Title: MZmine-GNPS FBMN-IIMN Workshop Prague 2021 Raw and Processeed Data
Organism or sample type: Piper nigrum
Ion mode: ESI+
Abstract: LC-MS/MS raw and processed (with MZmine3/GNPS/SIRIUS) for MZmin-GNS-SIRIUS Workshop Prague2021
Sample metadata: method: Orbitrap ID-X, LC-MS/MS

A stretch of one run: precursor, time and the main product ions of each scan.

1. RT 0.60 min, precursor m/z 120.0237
55.9341 (6), 58.0648 (7), 59.0725 (6), 59.9300 (6), 60.9861 (6), 61.9275 (12), 77.9404 (4), 78.9301 (23), 78.9966 (49), 92.0574 (2), 96.9407 (13), 97.0072 (100), 102.0906 (2), 120.0232 (8)

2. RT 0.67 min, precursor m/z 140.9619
55.9451 (44), 57.9346 (3), 58.9324 (2), 58.9976 (30), 71.9399 (22), 77.0080 (16), 82.0134 (75), 89.9505 (2), 98.9611 (2), 99.9348 (3), 100.0240 (100), 112.9665 (4), 117.9454 (8), 118.0346 (12)

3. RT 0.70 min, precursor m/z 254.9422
86.9922 (4), 105.0027 (4), 148.9392 (5), 158.9224 (11), 166.9509 (4), 175.9361 (4), 176.9331 (100), 190.9882 (3), 193.9463 (3), 194.9439 (41), 204.9286 (9), 218.9837 (2), 222.9399 (4)

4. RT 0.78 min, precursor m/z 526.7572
203.0517 (6), 243.2472 (3), 347.0943 (11), 365.1046 (100), 365.1583 (2)

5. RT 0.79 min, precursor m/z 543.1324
170.9974 (9), 197.0129 (12), 218.9818 (5), 242.9829 (8), 251.9930 (6), 260.9924 (18), 268.9971 (7), 291.0402 (66), 294.0033 (20), 306.0023 (17), 381.0793 (100), 518.1204 (4), 543.1312 (26)

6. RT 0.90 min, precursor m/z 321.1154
74.9025 (4), 84.0805 (7), 131.0488 (39), 132.9572 (4), 135.0438 (31), 149.0594 (100), 156.9811 (4), 161.0594 (90), 173.0595 (20), 173.0734 (4), 174.9916 (5), 185.0605 (6), 233.0962 (10), 263.1052 (6), 321.1152 (18)

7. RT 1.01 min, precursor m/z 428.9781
116.9660 (27), 156.9972 (76), 182.9767 (100), 183.0132 (11), 197.0285 (21), 204.9973 (14), 207.0128 (18), 210.9716 (12), 223.0080 (98), 225.0237 (32), 232.9923 (13), 241.0183 (16), 248.9871 (38), 251.0028 (23), 266.9977 (22), 276.9822 (17), 294.9922 (11), 320.9716 (16)

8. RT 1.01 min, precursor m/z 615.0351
84.9594 (13), 98.9752 (15), 116.9857 (23), 124.9908 (20), 143.0014 (79), 145.0173 (8), 158.9964 (11), 161.0120 (33), 168.9808 (10), 186.9914 (55), 205.0020 (93), 211.0279 (13), 223.0128 (28), 230.9815 (22), 248.9919 (100), 267.0025 (30), 317.1081 (14), 404.9977 (9)

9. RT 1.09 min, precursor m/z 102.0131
56.0493 (2), 56.9645 (100), 58.0648 (2), 60.9574 (3), 78.9967 (3), 88.0227 (5), 97.0072 (5)

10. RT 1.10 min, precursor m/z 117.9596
58.0652 (100), 59.0730 (67), 59.9303 (4), 76.9331 (9), 94.9437 (4), 95.0493 (2)

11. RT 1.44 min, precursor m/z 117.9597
58.0649 (100), 59.0727 (67), 59.9300 (4), 76.9326 (10), 94.9432 (5)

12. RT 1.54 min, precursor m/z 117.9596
58.0649 (100), 59.0727 (67), 59.9300 (5), 76.9326 (11), 94.9432 (5)
